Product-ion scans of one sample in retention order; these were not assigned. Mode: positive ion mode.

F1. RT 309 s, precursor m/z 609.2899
strong (>30%): 609.2870
medium (5-30%): 191.1091 209.0799 227.1281 245.1398 369.2236 423.1992 435.2007 571.3246 575.3593 589.3658 591.3754 606.3547 607.3075 607.3407 607.3755
weak (<5%): 370.2318 573.3113

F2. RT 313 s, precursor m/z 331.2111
strong (>30%): 149.0611 331.2086
medium (5-30%): 155.1042 245.0692 293.2155 312.1907 329.2061
weak (<5%): 93.0726 106.0718 121.0643 150.0604 171.1231 181.1219 211.1435 254.2254 297.2025 313.2354 321.8076

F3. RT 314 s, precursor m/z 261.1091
strong (>30%): 261.1072
medium (5-30%): 99.0820 107.0840 135.1165 143.1085 156.1064 161.0968 163.1498 169.0869 195.0650 201.1083 207.1387 209.0268 225.1505 227.1678 243.2007 250.1723 259.1489

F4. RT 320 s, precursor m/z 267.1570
strong (>30%): 267.1552
medium (5-30%): 105.0361 117.0930 123.1192 125.0997 139.0794 159.0788 175.1318 193.1414 223.2079 225.1389 231.1390 233.1627 249.1103 249.1416 249.1886 250.1348 251.1960

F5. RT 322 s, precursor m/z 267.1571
strong (>30%): 267.1564
medium (5-30%): 95.0842 111.0794 125.0963 133.0895 135.1148 146.0682 167.1052 173.0997 191.1033 220.1195 221.0802 231.1301 231.2066 235.1221 251.1861
weak (<5%): 125.1302 175.1293

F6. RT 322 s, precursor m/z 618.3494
strong (>30%): 189.1093 227.1275 583.3065 615.3653
medium (5-30%): 165.0904 215.1340 333.1926 413.2188 415.2367 429.2659 563.4044 581.3237 583.3724 584.3125 600.3505 601.3226 615.3033 616.3629

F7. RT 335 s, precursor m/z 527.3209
strong (>30%): 155.1054 213.1153 215.1239 337.1025 339.2187 385.2238 525.3257 527.3226
medium (5-30%): 119.0847 121.1022 175.0947 227.1325 338.1110 385.2687 389.3010 493.3186 509.3118 510.3150

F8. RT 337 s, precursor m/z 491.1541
strong (>30%): 334.0975
medium (5-30%): 105.0354 149.0587 160.9898 215.0200 335.0990 371.0809 475.1054 476.1059 489.3097
weak (<5%): 93.0685 109.1006 197.0101 267.0552 285.0626 336.0983 372.0805 389.0969

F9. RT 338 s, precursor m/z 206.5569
strong (>30%): 105.0334 195.0485
medium (5-30%): 95.0493 107.9398 119.0839 135.0466 154.0952 160.9891 161.0075 161.1363 175.0368 178.9996 188.1023 196.1310 197.0276 198.0188 204.0519
weak (<5%): 105.0713

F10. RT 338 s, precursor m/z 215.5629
strong (>30%): 105.0337
medium (5-30%): 80.9467 101.0576 128.9590 150.1308 162.0091 179.0069 197.0076 199.1292 207.0615

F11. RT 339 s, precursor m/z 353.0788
strong (>30%): 187.1481 351.2155 353.0752
medium (5-30%): 95.0836 101.0619 105.0669 113.0594 118.0912 123.0803 139.0754 139.1102 149.0951 203.1318 219.2163 305.2287 308.1847 335.2206 343.2003

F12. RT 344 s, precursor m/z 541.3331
strong (>30%): 189.1115 227.1253 337.1006 369.2269 399.2409 508.3754 523.3225 539.3124 539.3485 541.3368
medium (5-30%): 99.0442 167.1061 227.1697 387.2347 453.3411 489.3511 507.3614 524.3270

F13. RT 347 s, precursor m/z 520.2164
strong (>30%): 149.0607 293.1030
medium (5-30%): 93.0687 150.0645 161.0940 177.1320 189.1277 193.0832 227.1230 249.1484 294.1121 311.1189 337.1081 485.3282 501.3184 517.3064 517.3893 518.3467

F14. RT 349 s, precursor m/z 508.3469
strong (>30%): 227.1281 399.2365
medium (5-30%): 109.1014 125.0985 189.1108 228.1314 399.3296 400.2408 453.3298 472.3555 505.3086 506.3337
weak (<5%): 337.1031 391.2156 427.2698 471.3416 475.3053 493.3279

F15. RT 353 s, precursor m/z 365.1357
strong (>30%): 320.2946 365.1348
medium (5-30%): 101.0593 109.1033 116.0798 135.1185 152.1180 157.1221 158.1297 167.1099 203.1403 209.1189 223.1756 328.2539 349.2534 354.6708 363.1925 363.2414

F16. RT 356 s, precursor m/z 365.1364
strong (>30%): 365.1348
medium (5-30%): 107.0833 117.0942 137.0097 151.0971 320.2944 323.2049 349.1326 349.1986 349.2628 350.2176 363.2113 363.2494
weak (<5%): 147.0997 151.1241 175.1329 197.1367 353.1442

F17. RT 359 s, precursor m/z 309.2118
strong (>30%): 193.1218
medium (5-30%): 99.0433 117.0916 194.1237 291.1894 291.2180 293.2102 309.2109
weak (<5%): 151.1024 157.1274 209.1161 252.0877 263.2009 290.2175 292.1951 307.1899 307.2236 307.6686

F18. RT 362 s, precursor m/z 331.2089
strong (>30%): 149.0600 331.2071
medium (5-30%): 150.0652 329.1992
weak (<5%): 105.0329 114.0250 115.0750 135.0857 137.0928 249.1859 269.1331 277.2463 295.1978 295.2262 296.2022 312.1137 329.0824 329.2274

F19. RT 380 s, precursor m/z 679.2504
strong (>30%): 337.1044 365.1355
medium (5-30%): 338.1117 366.1383
weak (<5%): 184.0720 333.2435 335.1905 335.2142 337.1671 337.2021 339.1559 365.1990 367.1366 471.3521 677.4053

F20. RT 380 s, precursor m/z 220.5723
strong (>30%): 105.0331
medium (5-30%): 90.9808 106.0416 113.0221 119.0524 152.0229 163.0817 175.0770 177.1145 179.0025 186.1204 197.0112 203.0365 215.0719

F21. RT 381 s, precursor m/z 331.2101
strong (>30%): 149.0591 331.2092
weak (<5%): 105.0347 108.0778 131.0689 135.0798 149.1005 166.1311 172.1055 183.1898 211.2122 215.1760 225.0591 249.2206 256.1310 262.2451 297.2470 329.1898

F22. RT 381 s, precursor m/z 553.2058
strong (>30%): 473.3454 474.3473 553.2020
medium (5-30%): 149.0592 207.1351 245.1387 333.0962 365.1304 475.3524 521.3347 524.2789 526.9908 537.3431 550.3342 551.3728
weak (<5%): 85.0664 397.2279 551.3146

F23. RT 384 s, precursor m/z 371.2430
strong (>30%): 283.2616 371.2427
medium (5-30%): 97.1049 137.1277 153.0944 161.1060 179.1392 268.2639 277.0716 284.2729 329.1881 335.2661 353.2733 354.3293 355.2166 369.1527 369.2252
weak (<5%): 95.0822

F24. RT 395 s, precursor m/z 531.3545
strong (>30%): 531.3549
medium (5-30%): 89.0621 125.0983 189.1122 227.1322 255.2324 343.2388 344.2488 369.2253 388.2393 513.3526 529.3137 529.3481
weak (<5%): 97.1023 387.2350 486.2740 514.3317 527.6497

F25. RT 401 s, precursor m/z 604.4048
strong (>30%): 604.4031
medium (5-30%): 103.0405 117.0915 131.0677 133.0831 165.0874 209.1146 243.1507 247.2068 257.2530 335.2473 337.1134 461.2498 587.3914 601.2010 601.3723 602.2068 602.3654

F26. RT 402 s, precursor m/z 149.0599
strong (>30%): 105.0323 149.0617
medium (5-30%): 121.0322

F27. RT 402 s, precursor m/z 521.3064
strong (>30%): 521.3087
medium (5-30%): 133.0864 421.3569 443.3373 518.3627 519.3375
weak (<5%): 181.0813 239.1484 315.2949 435.2022 439.3857 443.3997 444.3359 463.3169 464.3287 465.3586 505.3507 507.4978

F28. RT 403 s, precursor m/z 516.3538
strong (>30%): 516.3549
medium (5-30%): 103.0377 121.0643 131.0744 135.0804 163.1130 177.1213 179.1052 227.1263 241.1465 247.2108 285.0045 373.1768 421.3611 499.3316 500.3307 506.3567 513.3637

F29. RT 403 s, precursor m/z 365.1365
strong (>30%): 365.1365
medium (5-30%): 99.0806 363.2541
weak (<5%): 107.0817 115.0739 117.0892 131.0846 134.0911 134.9964 187.1069 255.1260 291.1081 303.1717 316.1971 349.1562 349.2630 350.2620 363.3129

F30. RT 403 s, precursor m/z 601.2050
strong (>30%): 601.2038
medium (5-30%): 133.0860 233.0766 381.0958 415.2493 581.4177
weak (<5%): 133.1054 156.1419 177.1103 347.1962 479.1674 569.4113 583.4402 593.9175 598.4517 599.3035 599.3524 599.4075

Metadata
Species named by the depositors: Homo sapiens
Instrument: maXis
Preparation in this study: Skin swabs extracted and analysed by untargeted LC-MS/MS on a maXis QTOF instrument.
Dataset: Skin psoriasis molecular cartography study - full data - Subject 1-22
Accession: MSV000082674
